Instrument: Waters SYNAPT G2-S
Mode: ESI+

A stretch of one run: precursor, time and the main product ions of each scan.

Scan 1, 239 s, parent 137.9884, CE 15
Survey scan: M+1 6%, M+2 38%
[112.0317, 100]
[133.9897, 96]
[115.0513, 76]

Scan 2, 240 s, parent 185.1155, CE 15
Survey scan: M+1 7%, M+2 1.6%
[136.9885, 100]
[171.0873, 97]
[162.9340, 58]
[164.0562, 52]

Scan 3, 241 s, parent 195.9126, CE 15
[119.0881, 100]
[153.0574, 94]
[151.0500, 91]
[156.0787, 88]
[113.9389, 74]
[169.1062, 69]
[118.9193, 62]
[162.9489, 59]
[169.1376, 53]
[144.9551, 44]

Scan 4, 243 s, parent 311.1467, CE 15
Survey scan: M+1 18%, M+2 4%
[209.8744, 100]
[311.1424, 72]
[210.8857, 43]
[210.8764, 40]
[211.8781, 40]
[250.9014, 35]
[192.8686, 29]
[229.8806, 28]
[211.1799, 22]
[130.0642, 21]

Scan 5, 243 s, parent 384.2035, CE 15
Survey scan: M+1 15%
[107.0852, 100]
[199.0209, 77]
[234.0336, 77]
[137.0970, 65]
[153.0213, 64]
[209.1171, 64]
[307.0602, 58]
[352.1243, 56]
[313.9533, 53]
[146.9919, 50]

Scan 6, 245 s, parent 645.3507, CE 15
[645.3467, 100]
[418.4655, 21]
[641.0342, 20]
[633.8165, 19]
[183.1533, 17]
[616.8011, 15]
[363.0178, 14]
[310.1465, 14]
[395.3847, 13]
[586.1320, 13]

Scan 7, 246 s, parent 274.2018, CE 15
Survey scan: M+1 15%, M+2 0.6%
[131.0522, 100]
[132.9062, 95]
[103.0541, 75]
[144.1007, 51]
[133.9118, 43]
[167.9153, 40]
[131.1102, 39]
[196.1154, 37]
[149.9064, 37]
[158.9617, 30]

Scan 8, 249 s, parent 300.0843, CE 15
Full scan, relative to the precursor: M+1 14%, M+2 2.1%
[109.9816, 100]
[132.9036, 93]
[288.1269, 91]
[155.9877, 89]
[157.8971, 87]
[181.1007, 79]
[161.9395, 78]
[177.0530, 76]
[238.1357, 72]
[170.1557, 70]

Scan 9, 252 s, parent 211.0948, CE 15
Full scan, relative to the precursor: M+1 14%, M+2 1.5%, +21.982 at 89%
[164.9065, 100]
[115.0517, 88]
[164.8954, 65]
[125.0707, 58]
[168.9134, 58]
[149.9060, 55]
[104.9598, 52]
[154.0882, 52]
[132.9034, 50]
[153.9425, 50]

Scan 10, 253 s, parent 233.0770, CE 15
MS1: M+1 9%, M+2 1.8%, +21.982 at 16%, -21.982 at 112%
[132.9045, 100]
[133.9115, 74]
[150.9167, 69]
[149.9061, 43]
[107.0478, 23]
[152.9023, 22]
[136.0727, 17]
[167.9176, 17]
[195.9696, 16]
[190.1260, 15]

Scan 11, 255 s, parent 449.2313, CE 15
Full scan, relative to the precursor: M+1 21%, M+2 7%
[200.9633, 100]
[275.1617, 97]
[227.1268, 94]
[277.1744, 89]
[199.0201, 73]
[205.0503, 69]
[265.9440, 66]
[245.0578, 63]
[181.0389, 63]
[315.1195, 60]

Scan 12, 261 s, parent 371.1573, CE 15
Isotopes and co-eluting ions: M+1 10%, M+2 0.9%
[194.1229, 100]
[140.9893, 99]
[193.1185, 66]
[182.0170, 66]
[127.9797, 60]
[205.0588, 47]
[110.9781, 47]
[155.9964, 45]
[280.0844, 43]
[195.1285, 42]

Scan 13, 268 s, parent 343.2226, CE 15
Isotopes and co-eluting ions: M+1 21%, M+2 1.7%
[145.1023, 100]
[184.0951, 53]
[166.9923, 51]
[128.0641, 46]
[197.0851, 43]
[191.9522, 41]
[218.9792, 41]
[191.9896, 35]
[209.0304, 35]
[169.1004, 34]

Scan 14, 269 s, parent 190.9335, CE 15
[105.0708, 100]
[135.0474, 53]
[159.1204, 31]
[161.0950, 30]
[107.0482, 26]
[119.0846, 23]
[144.0805, 20]
[150.0670, 18]
[138.0646, 12]

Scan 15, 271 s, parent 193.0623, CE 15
[150.0511, 100]
[107.0493, 56]
[150.1392, 55]
[111.9685, 42]
[177.0557, 32]
[178.0782, 32]
[154.9689, 26]
[175.9181, 26]
[107.0867, 23]
[113.9600, 22]

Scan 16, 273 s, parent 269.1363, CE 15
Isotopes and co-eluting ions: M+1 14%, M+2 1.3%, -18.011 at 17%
[197.1005, 100]
[140.9870, 98]
[125.0962, 88]
[105.0689, 81]
[120.9960, 81]
[128.8935, 81]
[126.9495, 79]
[203.0189, 74]
[237.0810, 65]
[202.1023, 60]

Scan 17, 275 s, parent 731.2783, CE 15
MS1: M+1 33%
[385.1172, 100]
[731.2784, 80]
[555.2452, 40]
[471.1210, 18]
[325.0916, 16]
[209.0840, 14]
[297.1028, 14]
[281.1045, 14]
[386.1200, 10]
[269.1110, 8]

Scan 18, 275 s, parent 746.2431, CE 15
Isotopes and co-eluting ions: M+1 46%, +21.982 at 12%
[266.0602, 100]
[292.0744, 72]
[400.0858, 62]
[402.0916, 55]
[310.0880, 49]
[403.0901, 40]
[284.0709, 38]
[135.1176, 33]
[279.0669, 29]
[401.0945, 28]

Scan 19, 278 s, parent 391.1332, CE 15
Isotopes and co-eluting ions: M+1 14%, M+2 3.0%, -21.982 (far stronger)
[391.1291, 100]
[150.0265, 37]
[238.8729, 36]
[185.1366, 34]
[215.0690, 34]
[312.0903, 34]
[251.8343, 33]
[201.1622, 27]
[257.8077, 27]
[245.9522, 25]

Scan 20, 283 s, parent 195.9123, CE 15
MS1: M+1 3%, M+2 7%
[181.1032, 100]
[155.0882, 80]
[122.9495, 75]
[158.0746, 65]
[179.0063, 57]
[117.1498, 55]
[172.8713, 49]
[179.1206, 47]
[187.7865, 43]
[153.9142, 39]

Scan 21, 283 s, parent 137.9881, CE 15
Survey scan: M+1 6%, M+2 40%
[125.5826, 100]
[104.4944, 90]

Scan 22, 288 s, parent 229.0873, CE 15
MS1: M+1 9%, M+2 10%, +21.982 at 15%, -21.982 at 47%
[132.9049, 100]
[186.0637, 52]
[150.9131, 46]
[135.0752, 45]
[134.9863, 42]
[133.1036, 34]
[135.0509, 34]
[130.9266, 28]
[202.9834, 27]
[116.0641, 22]

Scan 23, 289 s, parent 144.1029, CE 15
[133.0895, 100]
[133.0961, 96]
[117.0698, 75]
[126.0461, 62]
[144.1044, 62]

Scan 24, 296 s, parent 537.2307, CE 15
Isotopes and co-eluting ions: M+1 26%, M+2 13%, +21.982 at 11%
[361.1937, 100]
[361.2046, 71]
[343.1863, 53]
[318.0766, 43]
[449.0698, 42]
[344.1924, 35]
[363.2177, 33]
[343.1956, 32]
[344.1856, 29]
[273.1569, 27]

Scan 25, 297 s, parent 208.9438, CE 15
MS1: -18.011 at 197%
[132.9035, 100]
[149.9066, 69]
[128.0651, 53]
[167.9175, 44]
[165.9146, 35]
[129.0701, 30]
[137.0615, 29]
[165.1278, 27]
[144.0447, 20]
[192.1066, 20]

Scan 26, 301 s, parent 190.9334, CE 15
[128.0640, 100]
[147.0849, 52]
[134.9042, 43]
[133.0761, 40]
[107.0501, 29]
[166.0756, 26]
[132.9072, 26]
[117.0695, 24]
[121.0390, 18]

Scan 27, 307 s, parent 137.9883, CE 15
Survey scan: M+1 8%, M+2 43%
[129.9241, 100]
[107.0478, 43]
[108.9105, 41]
[109.1044, 41]

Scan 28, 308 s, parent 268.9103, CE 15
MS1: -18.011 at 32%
[148.9199, 100]
[210.8856, 83]
[149.9066, 66]
[192.8724, 59]
[152.9881, 58]
[184.9443, 56]
[149.9014, 52]
[175.0723, 50]
[105.0940, 45]
[230.1268, 44]

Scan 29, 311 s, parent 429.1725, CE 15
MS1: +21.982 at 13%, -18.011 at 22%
[253.1421, 100]
[348.9588, 21]
[429.1743, 19]
[376.0461, 16]
[257.1507, 15]
[304.0854, 12]
[189.0676, 10]
[368.8710, 10]
[235.1333, 9]
[254.1470, 9]

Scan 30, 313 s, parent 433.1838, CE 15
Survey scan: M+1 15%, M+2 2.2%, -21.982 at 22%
[199.0212, 100]
[353.2755, 100]
[376.7382, 84]
[177.0065, 75]
[254.9230, 73]
[337.0069, 73]
[344.1281, 73]
[107.0862, 68]
[189.0534, 68]
[427.4343, 66]

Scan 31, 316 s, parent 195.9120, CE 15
[164.0487, 100]
[116.9327, 89]
[119.0169, 89]
[122.9107, 81]
[135.1158, 64]
[125.0068, 61]
[105.0335, 57]
[115.9645, 57]
[113.9654, 54]
[120.0495, 54]

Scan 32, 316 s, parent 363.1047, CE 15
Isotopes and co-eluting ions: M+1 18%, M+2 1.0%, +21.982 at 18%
[268.8286, 100]
[134.0750, 84]
[216.1322, 71]
[221.9876, 68]
[211.0155, 61]
[235.8873, 59]
[176.0147, 57]
[173.9289, 55]
[180.8983, 55]
[171.8770, 53]

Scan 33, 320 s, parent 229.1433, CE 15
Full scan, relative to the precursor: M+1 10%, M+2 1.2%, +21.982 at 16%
[168.9249, 100]
[173.9307, 68]
[150.9138, 63]
[185.0638, 62]
[132.9000, 47]
[171.0793, 42]
[150.9093, 28]
[152.0743, 26]
[132.9952, 26]
[169.1005, 26]

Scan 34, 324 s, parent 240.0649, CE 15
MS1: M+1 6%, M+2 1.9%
[110.9747, 100]
[140.0667, 61]
[151.0777, 55]
[153.0239, 47]
[151.0736, 44]
[149.9617, 41]
[139.0174, 35]
[184.8640, 35]
[142.0762, 28]
[155.9523, 25]

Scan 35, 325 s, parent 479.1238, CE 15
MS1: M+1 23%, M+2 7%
[303.0882, 100]
[479.1224, 79]
[417.8340, 72]
[234.0403, 55]
[101.0806, 54]
[419.0990, 45]
[115.0775, 42]
[321.0815, 42]
[337.0761, 41]
[185.9978, 39]

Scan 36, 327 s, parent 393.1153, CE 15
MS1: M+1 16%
[217.0827, 100]
[393.1107, 33]
[225.9958, 14]
[255.0117, 14]
[149.9704, 12]
[218.0859, 11]
[198.0200, 11]
[263.9980, 11]
[184.9889, 11]
[325.8099, 11]

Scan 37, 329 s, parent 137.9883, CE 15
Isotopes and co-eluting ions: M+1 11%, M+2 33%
[115.0559, 100]
[100.9569, 40]
[113.7412, 34]
[114.0497, 30]

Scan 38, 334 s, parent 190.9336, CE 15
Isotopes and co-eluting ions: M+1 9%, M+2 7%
[135.0444, 100]
[107.0517, 92]
[107.0839, 51]
[134.9742, 44]
[134.8928, 39]
[126.0489, 35]
[115.0539, 28]
[150.0414, 26]
[100.9324, 22]
[135.0398, 19]

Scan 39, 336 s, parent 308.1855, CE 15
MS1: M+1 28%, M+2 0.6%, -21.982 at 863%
[209.8730, 100]
[250.8993, 31]
[210.8805, 15]
[227.8843, 9]
[210.8730, 9]
[251.8967, 8]
[250.9049, 7]
[163.0746, 7]
[207.8768, 6]
[252.8948, 5]

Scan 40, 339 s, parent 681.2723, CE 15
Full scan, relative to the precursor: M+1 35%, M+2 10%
[361.0735, 100]
[681.2736, 49]
[362.0787, 13]
[203.0531, 10]
[119.0105, 5]
[529.5179, 3]
[306.1438, 3]
[662.9401, 3]
[203.0603, 2]
[424.4652, 2]

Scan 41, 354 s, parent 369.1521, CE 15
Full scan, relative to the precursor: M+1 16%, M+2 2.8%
[324.1278, 100]
[209.0068, 80]
[233.0668, 73]
[253.0477, 73]
[198.9860, 70]
[143.0847, 68]
[165.9422, 68]
[254.0677, 65]
[300.1869, 65]
[261.9854, 63]

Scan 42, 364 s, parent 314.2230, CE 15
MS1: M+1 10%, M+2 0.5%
[171.1186, 100]
[185.1314, 100]
[124.1203, 91]
[183.1149, 80]
[214.9906, 80]
[208.0770, 78]
[153.0188, 74]
[254.1528, 67]
[142.0776, 65]
[177.0892, 65]

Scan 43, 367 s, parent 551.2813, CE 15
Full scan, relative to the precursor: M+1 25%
[375.2493, 100]
[551.2810, 25]
[375.2568, 25]
[376.2578, 20]
[538.9046, 9]
[377.2307, 6]
[442.1817, 5]
[197.1343, 5]
[373.1776, 5]
[425.2877, 5]

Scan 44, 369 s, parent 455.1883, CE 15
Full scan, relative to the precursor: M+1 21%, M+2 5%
[279.1561, 100]
[280.1644, 25]
[279.1942, 19]
[281.1750, 16]
[455.1902, 8]
[278.1717, 8]
[199.1483, 8]
[285.9749, 7]
[157.0999, 7]
[410.2346, 6]

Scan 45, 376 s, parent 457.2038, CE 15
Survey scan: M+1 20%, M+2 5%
[281.1725, 100]
[282.1799, 13]
[282.1734, 10]
[457.2023, 7]
[281.2073, 6]
[279.1892, 5]
[281.1171, 5]
[283.1855, 5]
[379.1336, 4]
[275.1787, 3]

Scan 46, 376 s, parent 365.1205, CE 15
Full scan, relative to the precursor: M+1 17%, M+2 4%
[180.0968, 100]
[343.0463, 98]
[191.0126, 75]
[198.1021, 75]
[197.1312, 72]
[277.1067, 72]
[288.0977, 72]
[139.0593, 68]
[334.1466, 68]
[205.9108, 67]

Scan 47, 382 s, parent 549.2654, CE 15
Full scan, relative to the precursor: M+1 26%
[372.2165, 100]
[373.2281, 67]
[373.2183, 60]
[375.2132, 38]
[373.2019, 32]
[549.2588, 27]
[359.2198, 23]
[549.2708, 19]
[452.2874, 17]
[375.2553, 16]

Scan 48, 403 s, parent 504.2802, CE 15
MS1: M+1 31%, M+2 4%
[329.1719, 100]
[330.1755, 31]
[504.2749, 14]
[169.0647, 8]
[227.0668, 6]
[331.2242, 6]
[141.0693, 6]
[329.2068, 5]
[328.2513, 5]
[170.0702, 4]

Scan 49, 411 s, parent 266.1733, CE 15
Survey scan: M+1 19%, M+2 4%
[166.9309, 100]
[205.1600, 98]
[247.2222, 81]
[195.0687, 79]
[157.2040, 77]
[137.0976, 74]
[159.1178, 72]
[171.0941, 70]
[163.0063, 65]
[156.0125, 65]

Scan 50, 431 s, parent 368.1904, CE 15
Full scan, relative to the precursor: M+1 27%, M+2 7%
[290.7556, 100]
[122.1067, 82]
[166.0847, 79]
[235.1537, 63]
[159.1159, 54]
[273.0407, 51]
[165.0695, 49]
[269.1444, 42]
[335.2387, 42]
[147.9969, 39]

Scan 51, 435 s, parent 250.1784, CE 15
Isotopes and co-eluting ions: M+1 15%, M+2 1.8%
[149.9090, 100]
[133.1051, 97]
[183.0787, 68]
[187.0817, 49]
[149.9042, 49]
[193.0872, 46]
[135.0448, 46]
[206.1119, 32]
[133.9163, 29]
[140.0691, 29]

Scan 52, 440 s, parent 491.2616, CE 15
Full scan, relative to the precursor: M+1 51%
[199.0210, 100]
[279.2337, 76]
[295.1070, 76]
[230.1035, 60]
[287.1270, 60]
[243.1206, 58]
[243.2117, 58]
[273.1444, 58]
[332.1032, 58]
[473.2452, 58]

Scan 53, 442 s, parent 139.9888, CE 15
[101.9499, 100]
[128.0617, 75]
[114.0661, 64]
[116.0590, 61]
[115.8987, 57]

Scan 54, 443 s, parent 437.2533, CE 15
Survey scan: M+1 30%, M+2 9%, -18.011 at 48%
[293.1993, 100]
[130.0508, 91]
[137.1344, 77]
[349.0981, 77]
[302.1359, 73]
[325.2256, 66]
[210.7672, 59]
[263.1968, 59]
[149.1316, 59]
[199.0264, 55]

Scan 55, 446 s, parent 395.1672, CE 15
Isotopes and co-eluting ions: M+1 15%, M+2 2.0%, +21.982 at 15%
[206.1195, 100]
[382.2740, 88]
[107.0482, 84]
[130.0279, 65]
[208.2067, 63]
[378.2650, 53]
[132.9279, 51]
[347.1082, 49]
[199.0230, 47]
[257.9878, 45]

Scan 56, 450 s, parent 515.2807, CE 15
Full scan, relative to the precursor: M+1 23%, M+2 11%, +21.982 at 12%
[339.2464, 100]
[343.2227, 85]
[340.2516, 79]
[339.2566, 59]
[463.2885, 52]
[389.1084, 48]
[217.0292, 39]
[339.2834, 35]
[300.1159, 34]
[454.2755, 33]

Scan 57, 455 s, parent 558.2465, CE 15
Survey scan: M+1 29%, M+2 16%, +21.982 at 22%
[207.8317, 100]
[382.1756, 100]
[182.1284, 97]
[250.1136, 92]
[298.8262, 92]
[204.1022, 86]
[438.2945, 81]
[386.1785, 78]
[142.9374, 73]
[164.9149, 73]

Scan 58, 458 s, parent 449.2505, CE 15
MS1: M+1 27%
[449.2472, 100]
[431.2380, 29]
[275.2023, 16]
[393.0835, 15]
[165.0708, 10]
[225.1320, 10]
[122.9714, 9]
[126.0311, 9]
[407.2802, 8]
[342.2414, 8]

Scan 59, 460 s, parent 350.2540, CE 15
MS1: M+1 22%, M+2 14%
[115.0947, 100]
[171.1281, 41]
[254.1427, 41]
[213.9584, 39]
[112.0401, 37]
[151.0783, 33]
[308.2152, 33]
[321.1167, 33]
[180.0786, 33]
[115.0583, 32]

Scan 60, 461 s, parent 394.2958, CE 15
[139.9130, 100]
[333.2089, 73]
[219.8570, 65]
[226.8299, 63]
[380.3588, 61]
[114.8834, 61]
[341.7344, 59]
[308.3050, 55]
[284.9743, 53]
[121.0315, 51]
